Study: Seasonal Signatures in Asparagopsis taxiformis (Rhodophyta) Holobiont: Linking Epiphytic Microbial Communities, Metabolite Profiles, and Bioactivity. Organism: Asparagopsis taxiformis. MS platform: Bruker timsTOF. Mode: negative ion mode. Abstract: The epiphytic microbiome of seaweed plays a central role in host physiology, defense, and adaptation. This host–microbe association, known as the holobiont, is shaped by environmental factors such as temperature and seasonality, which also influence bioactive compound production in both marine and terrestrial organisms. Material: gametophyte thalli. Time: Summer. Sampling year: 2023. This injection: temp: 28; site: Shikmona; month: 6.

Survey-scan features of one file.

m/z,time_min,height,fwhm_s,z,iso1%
544.729,7.45,3.0e3,5,-,-
432.830,7.45,2.8e3,5,-,-
430.832,7.45,2.7e3,7,-,-
546.727,7.45,2.6e3,5,-,-
184.864,7.45,1.8e3,12,-,-
572.602,7.45,1.6e3,10,-,-
136.892,7.45,1.3e3,25,-,-
653.301,7.46,4.7e3,6,-,-
469.123,7.46,4.5e3,10,-,-
519.669,7.46,4.4e3,9,-,-
517.671,7.46,4.2e3,8,-,-
654.567,7.46,4.2e3,29,-,-
439.761,7.46,4.0e3,9,-,-
447.140,7.46,3.6e3,10,-,-
648.574,7.46,3.3e3,15,-,-
521.667,7.46,3.0e3,9,-,-
491.105,7.46,1.8e3,7,-,-
656.525,7.46,1.4e3,4,-,-
650.571,7.48,6.0e3,21,-,-
441.758,7.48,4.1e3,17,-,-
345.208,7.48,2.8e3,9,-,-
656.565,7.48,2.1e3,35,-,-
337.239,7.48,2.0e3,10,-,-
606.999,7.48,1.9e3,10,-,-
494.714,7.48,1.5e3,7,-,-
537.307,7.50,3.0e3,9,-,-
597.329,7.50,2.2e3,9,-,-
586.658,7.50,1.4e3,7,-,-
556.746,7.50,1.3e3,7,-,-
750.506,7.53,5.3e3,40,-,-
752.504,7.53,5.2e3,38,-,-
748.508,7.53,3.9e3,42,-,-
542.660,7.53,3.6e3,11,-,-
690.524,7.53,3.3e3,42,-,-
638.600,7.53,3.0e3,32,-,-
754.503,7.53,2.9e3,36,-,-
790.460,7.53,2.7e3,33,-,-
628.609,7.53,2.7e3,18,-,-
844.440,7.53,2.3e3,25,-,-
498.670,7.53,2.3e3,22,-,-
554.679,7.53,2.2e3,38,-,-
246.943,7.53,2.2e3,8,-,-
842.441,7.53,2.1e3,25,-,-
550.682,7.53,2.1e3,23,-,-
490.678,7.53,2.0e3,35,-,-
602.578,7.53,2.0e3,23,-,-
352.850,7.53,2.0e3,17,-,-
840.443,7.53,1.9e3,21,-,-
588.655,7.53,1.8e3,21,-,-
600.580,7.53,1.8e3,39,-,-
590.654,7.53,1.5e3,10,-,-
534.668,7.56,3.9e3,26,-,-
552.680,7.56,3.3e3,24,-,-
472.769,7.56,2.4e3,35,-,-
474.768,7.56,2.0e3,37,-,-
638.636,7.56,1.8e3,10,-,-
746.508,7.56,1.7e3,38,-,-
598.582,7.56,1.6e3,10,-,-
470.756,7.60,2.5e3,16,-,-
472.756,7.60,1.6e3,14,-,-
345.248,7.61,6.4e3,9,1,21
297.244,7.61,6.4e3,12,1,25
399.152,7.61,3.5e3,7,-,-
401.150,7.61,3.4e3,6,-,-
275.202,7.61,1.8e3,4,-,-
250.754,7.61,1.4e3,10,-,-
498.740,7.63,2.8e3,5,-,-
496.743,7.63,1.9e3,6,-,-
500.739,7.63,1.6e3,4,-,-
313.239,7.65,3.0e3,5,-,-
636.639,7.67,2.0e3,13,-,-
558.605,7.69,4.7e3,8,-,-
560.603,7.70,5.1e3,9,-,-
315.197,7.70,3.1e3,6,-,-
556.606,7.70,3.0e3,11,-,-
323.187,7.70,2.8e3,4,-,-
291.161,7.70,2.3e3,4,-,-
639.857,7.70,1.6e3,7,-,-
572.661,7.70,1.4e3,8,-,-
337.202,7.72,4.8e3,7,-,-
126.921,7.72,1.3e3,12,-,-
281.249,7.74,5.9e3,8,-,-
321.211,7.74,2.9e3,4,-,-
310.877,7.76,1.2e3,11,-,-
357.255,7.80,3.0e3,4,-,-
614.612,7.81,4.7e3,17,-,-
447.138,7.81,3.9e3,9,-,-
263.166,7.81,3.1e3,6,-,-
184.864,7.81,1.5e3,16,-,-
118.927,7.85,1.9e3,74,-,-
424.888,7.87,2.8e3,5,-,-
600.754,7.87,2.7e3,7,-,-
598.757,7.87,2.2e3,5,-,-
636.637,7.90,6.3e3,6,-,-
247.170,7.90,5.0e3,7,-,-
638.634,7.90,4.5e3,9,-,-
634.639,7.90,4.5e3,6,-,-
419.280,7.90,3.4e3,10,-,-
433.260,7.90,3.3e3,6,-,-
508.743,7.90,2.1e3,17,-,-
136.878,7.90,1.7e3,108,-,-
228.833,7.90,1.1e3,13,-,-
672.592,7.92,3.6e3,7,-,-
114.934,7.92,3.5e3,76,-,-
586.670,7.92,2.9e3,7,-,-
670.593,7.92,2.9e3,7,-,-
628.642,7.92,2.8e3,6,-,-
596.661,7.92,2.8e3,6,-,-
674.591,7.92,2.4e3,7,-,-
718.574,7.92,2.4e3,6,-,-
388.155,7.92,2.0e3,7,-,-
246.899,7.92,1.6e3,70,-,-
738.566,7.95,5.1e3,15,-,-
736.567,7.95,4.2e3,16,-,-
550.614,7.95,2.2e3,9,-,-
734.570,7.95,1.9e3,38,-,-
716.528,7.95,1.7e3,14,-,-
742.562,7.95,1.4e3,11,-,-
590.568,7.97,5.0e3,10,-,-
510.758,7.97,4.5e3,7,-,-
514.754,7.97,4.4e3,6,-,-
740.564,7.97,4.1e3,16,-,-
640.550,7.97,3.0e3,8,-,-
548.615,7.97,2.5e3,11,-,-
640.633,7.97,1.8e3,8,-,-
537.328,8.00,3.2e3,13,-,-
535.287,8.00,2.3e3,13,-,-
736.450,8.00,2.2e3,16,-,-
738.448,8.00,2.1e3,13,-,-
242.831,8.00,1.3e3,12,-,-
558.604,8.03,6.4e3,8,-,-
560.602,8.03,6.3e3,8,-,-
242.750,8.03,6.3e3,12,-,-
716.441,8.03,6.0e3,7,-,-
286.740,8.03,5.8e3,16,-,-
722.435,8.03,5.7e3,8,-,-
682.504,8.03,5.4e3,10,-,-
632.519,8.03,5.3e3,7,-,-
572.602,8.03,5.2e3,8,-,-
578.596,8.03,5.2e3,10,-,-
688.498,8.03,4.6e3,8,-,-
644.507,8.03,4.6e3,8,-,-
674.489,8.03,4.2e3,8,-,-
766.425,8.03,4.1e3,10,-,-
288.738,8.03,3.6e3,11,-,-
556.606,8.03,3.5e3,8,-,-
676.487,8.03,3.5e3,8,-,-
672.493,8.03,3.3e3,8,-,-
768.423,8.03,3.3e3,8,-,-
284.742,8.03,3.2e3,15,-,-
764.428,8.03,2.9e3,8,-,-
527.300,8.03,2.6e3,11,-,-
414.764,8.03,2.4e3,8,-,-
416.762,8.03,2.2e3,8,-,-
680.506,8.03,1.7e3,11,-,-
699.520,8.08,4.9e3,42,-,-
686.590,8.08,2.1e3,6,-,-
552.348,8.12,5.3e3,13,-,-
265.218,8.12,2.2e3,5,-,-
327.291,8.12,1.6e3,4,-,-
283.265,8.14,1.9e3,5,-,-
461.364,8.14,1.6e3,4,-,-
517.339,8.18,2.7e3,11,-,-
577.360,8.18,2.5e3,9,-,-
138.875,8.18,2.3e3,146,-,-
489.184,8.19,4.8e3,9,-,-
269.285,8.19,3.9e3,5,-,-
487.185,8.19,3.6e3,9,-,-
419.283,8.19,2.4e3,8,-,-
393.265,8.19,1.7e3,10,-,-
453.205,8.21,4.2e3,9,-,-
451.207,8.21,4.0e3,11,-,-
666.060,8.21,3.9e3,5,-,-
327.197,8.21,3.8e3,5,-,-
511.228,8.21,3.0e3,7,-,-
533.130,8.21,2.0e3,6,-,-
297.244,8.21,1.8e3,6,-,-
499.209,8.21,1.6e3,5,-,-
513.226,8.23,2.9e3,7,-,-
678.621,8.23,1.9e3,5,-,-
726.567,8.25,5.8e3,7,-,-
718.573,8.25,5.7e3,7,-,-
329.212,8.25,5.7e3,5,-,-
656.659,8.25,5.5e3,9,-,-
662.654,8.25,5.2e3,8,-,-
479.305,8.25,3.0e3,10,-,-
642.662,8.28,2.4e3,5,-,-
650.531,8.30,5.4e3,7,-,-
301.161,8.30,5.0e3,5,-,-
654.527,8.30,4.6e3,7,-,-
443.142,8.32,1.9e3,45,-,-
590.613,8.32,1.9e3,7,-,-
184.864,8.36,1.7e3,42,-,-
345.283,8.36,1.4e3,11,-,-
499.193,8.38,3.9e3,7,-,-
435.275,8.38,3.6e3,9,-,-
559.214,8.38,3.4e3,9,-,-
581.117,8.38,2.2e3,7,-,-
579.119,8.41,2.4e3,8,-,-
229.160,8.45,5.7e3,6,-,-
